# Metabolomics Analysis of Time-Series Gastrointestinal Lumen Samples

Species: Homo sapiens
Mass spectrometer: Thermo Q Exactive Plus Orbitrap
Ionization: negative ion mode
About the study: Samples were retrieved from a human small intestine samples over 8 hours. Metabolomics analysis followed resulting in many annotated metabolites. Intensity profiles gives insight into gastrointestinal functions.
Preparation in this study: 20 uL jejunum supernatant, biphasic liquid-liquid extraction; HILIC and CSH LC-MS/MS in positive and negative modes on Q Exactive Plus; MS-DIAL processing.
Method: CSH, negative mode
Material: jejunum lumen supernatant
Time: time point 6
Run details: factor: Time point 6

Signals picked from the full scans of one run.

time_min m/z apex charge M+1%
11.52 466.9726 1.5e5 - -
11.52 138.0181 1.2e5 - -
11.52 590.9878 6.4e4 - -
11.52 183.0318 6.3e4 - -
11.52 132.0551 6.2e4 - -
11.52 143.0197 4.0e5 - -
11.52 137.0260 2.4e5 - -
11.52 220.9949 1.6e5 - -
11.52 232.9783 1.3e5 - -
11.52 579.0043 6.4e4 - -
11.53 414.9975 1.7e5 - -
11.53 158.9702 7.9e4 - -
11.54 537.0152 2.9e5 - -
11.54 212.0384 1.4e5 - -
11.54 116.9709 5.0e5 - -
11.54 463.0112 2.0e5 - -
11.54 480.9887 1.7e5 - -
11.54 483.3267 1.6e5 - -
11.54 508.9353 1.3e5 - -
11.55 305.0585 5.0e5 1 13
11.55 551.0312 2.4e5 - -
11.55 416.9527 1.4e5 - -
11.55 262.9264 7.3e4 - -
11.55 242.9845 6.8e4 - -
11.55 418.9118 6.7e4 - -
11.56 224.0223 2.3e5 - -
11.56 314.9679 6.4e4 - -
11.56 156.9428 6.4e4 - -
11.57 240.1048 7.8e4 - -
11.57 185.0458 7.4e4 - -
11.57 493.3578 6.8e4 - -
11.58 135.0343 2.7e5 - -
11.58 212.0962 2.4e5 - -
11.58 211.2236 1.7e5 - -
11.58 212.9297 1.7e5 - -
11.58 234.9809 8.8e4 - -
11.58 232.9785 8.3e4 - -
11.58 320.9702 8.1e4 - -
11.58 139.0055 4.7e5 - -
11.58 115.9192 1.7e5 - -
11.58 444.9834 1.4e5 - -
11.58 469.2101 7.3e4 - -
11.58 215.0798 6.7e4 - -
11.59 362.9808 3.3e5 - -
11.59 263.0118 2.3e5 - -
11.59 482.9847 2.2e5 - -
11.59 212.0472 1.7e5 - -
11.59 418.9663 1.5e5 - -
11.59 364.9777 1.4e5 - -
11.59 216.9957 8.8e4 - -
11.59 363.2562 8.3e4 - -
11.59 470.2673 7.4e4 - -
11.60 212.0515 2.8e5 - -
11.60 181.0081 1.8e5 - -
11.60 336.9090 8.5e4 - -
11.60 217.0077 8.2e4 - -
11.60 619.0185 8.0e4 - -
11.60 118.9680 1.9e5 - -
11.60 306.9548 1.4e5 - -
11.60 359.9975 7.9e4 - -
11.61 348.9651 3.2e5 - -
11.61 374.0130 2.5e5 - -
11.61 511.0159 1.4e5 - -
11.61 350.9618 1.4e5 - -
11.61 564.9876 8.4e4 - -
11.61 183.0318 7.3e4 - -
11.61 274.9710 7.0e4 - -
11.61 294.1785 6.6e4 - -
11.61 417.3214 6.2e4 - -
11.62 469.0276 6.3e5 - -
11.62 280.9777 2.3e5 - -
11.62 277.0274 1.6e5 - -
11.62 220.0191 8.1e4 - -
11.62 310.9013 7.6e4 - -
11.62 286.9111 6.8e4 - -
11.63 246.9804 7.1e4 - -
11.63 463.0112 2.0e5 - -
11.63 440.9479 1.7e5 - -
11.63 332.2697 6.5e4 - -
11.64 306.0257 3.8e5 - -
11.64 400.9817 1.4e5 - -
11.64 404.8961 1.3e5 - -
11.64 352.9768 7.8e4 - -
11.64 217.0381 6.6e4 - -
11.65 245.0672 6.8e4 - -
11.66 440.9966 6.2e5 - -
11.66 469.2645 3.7e5 - -
11.66 366.9925 3.3e5 - -
11.66 141.0089 2.6e5 - -
11.66 332.9946 2.0e5 - -
11.66 396.9705 1.1e5 - -
11.66 429.0129 7.4e4 - -
11.66 458.9404 6.6e4 - -
11.67 381.0081 4.7e5 - -
11.67 345.0145 4.4e5 - -
11.67 141.0517 4.3e5 - -
11.67 426.9809 4.1e5 - -
11.67 398.9857 3.2e5 - -
11.67 508.9841 2.3e5 - -
11.67 176.9824 2.1e5 - -
11.67 143.9899 1.7e5 - -
11.67 188.9703 1.6e5 - -
11.67 154.9947 1.6e5 - -
11.67 470.0313 1.4e5 - -
11.67 216.9957 8.9e4 - -
11.67 196.0238 8.7e4 - -
11.67 119.0236 8.1e4 - -
11.67 256.9564 7.3e4 - -
11.67 157.0104 2.0e5 - -
11.67 262.9264 8.0e4 - -
11.68 522.9998 2.6e5 - -
11.69 140.9857 3.1e5 - -
11.69 316.9836 2.9e5 - -
11.69 373.0458 2.1e5 - -
11.69 495.0047 1.4e5 - -
11.69 350.9621 8.5e4 - -
11.69 605.0036 8.3e4 - -
11.69 210.9308 7.3e4 - -
11.69 234.9200 6.9e4 - -
11.70 384.9705 1.6e5 - -
11.70 215.0810 1.4e5 - -
11.70 409.2902 8.6e4 - -
11.70 159.9775 7.6e4 - -
11.70 198.9743 1.4e5 - -
11.70 1002.8064 1.4e5 - -
11.70 493.3555 1.3e5 - -
11.70 550.9726 8.4e4 - -
11.70 455.0488 8.0e4 - -
11.70 223.0134 7.8e4 - -
11.70 370.2430 7.7e4 - -
11.71 481.3292 3.6e5 - -
11.71 233.9231 6.6e4 - -
11.73 116.9709 4.7e5 - -
11.73 135.0344 2.4e5 - -
11.73 212.1009 1.9e5 - -
11.73 409.2437 1.3e5 - -
11.73 368.2459 4.1e5 - -
11.73 291.0430 3.9e5 - -
11.73 934.7269 1.7e5 - -
11.73 1001.8047 1.6e5 - -
11.73 494.9199 1.4e5 - -
11.73 705.5514 1.2e5 - -
11.73 215.0802 1.1e5 - -
11.73 134.0456 6.7e4 - -
11.73 213.0149 6.4e4 - -
11.74 331.2664 6.4e5 - -
11.74 344.1345 4.2e5 - -
11.74 577.4132 3.7e5 - -
11.74 819.6392 3.1e5 - -
11.74 137.0260 2.5e5 - -
11.74 212.0518 1.7e5 - -
11.74 173.9562 1.7e5 - -
11.74 304.2097 1.2e5 - -
11.74 558.3281 6.5e4 - -
11.75 230.0480 5.4e5 - -
11.75 212.9267 2.8e5 - -
11.75 405.3029 2.0e5 - -
11.75 300.1253 1.7e5 - -
11.75 417.3036 9.3e4 - -
11.75 359.0303 8.7e4 - -
11.75 403.3057 8.3e4 - -
11.76 298.1291 5.3e5 - -
11.76 121.0280 2.9e5 - -
11.76 118.0283 2.2e5 - -
11.76 337.2351 2.0e5 - -
11.76 232.1694 8.1e4 - -
11.76 292.1909 7.5e4 - -
11.76 352.2120 2.6e5 - -
11.76 466.3265 1.8e5 - -
11.76 302.9682 9.2e4 - -
11.77 171.1377 3.7e5 - -
11.77 256.0822 3.0e5 - -
11.77 240.1049 1.9e5 - -
11.77 213.0891 1.8e5 - -
11.77 209.0659 1.6e5 - -
11.77 188.9704 9.2e4 - -
11.77 672.4145 7.9e4 - -
11.78 316.1032 5.9e5 1 12
11.78 359.1524 2.8e5 - -
11.78 198.0582 2.6e5 - -
11.78 212.0489 2.4e5 - -
11.78 212.1000 2.2e5 - -
11.78 287.1969 7.3e4 - -
11.79 262.9754 3.3e5 - -
11.79 412.9653 2.0e5 - -
11.79 318.9792 1.9e5 - -
11.79 213.0190 1.7e5 - -
11.79 258.0787 1.5e5 - -
11.79 145.0856 9.2e4 - -
11.79 434.9800 7.6e4 - -
11.80 236.9704 4.4e5 - -
11.80 383.1737 2.4e5 - -
11.80 330.9626 2.2e5 - -
11.80 255.0718 7.8e4 - -
11.80 269.0876 4.0e5 - -
11.80 239.0947 2.8e5 - -
11.80 233.1539 1.9e5 - -
11.80 341.1265 1.7e5 - -
11.81 245.0670 2.2e5 - -
11.81 508.3742 2.1e5 - -
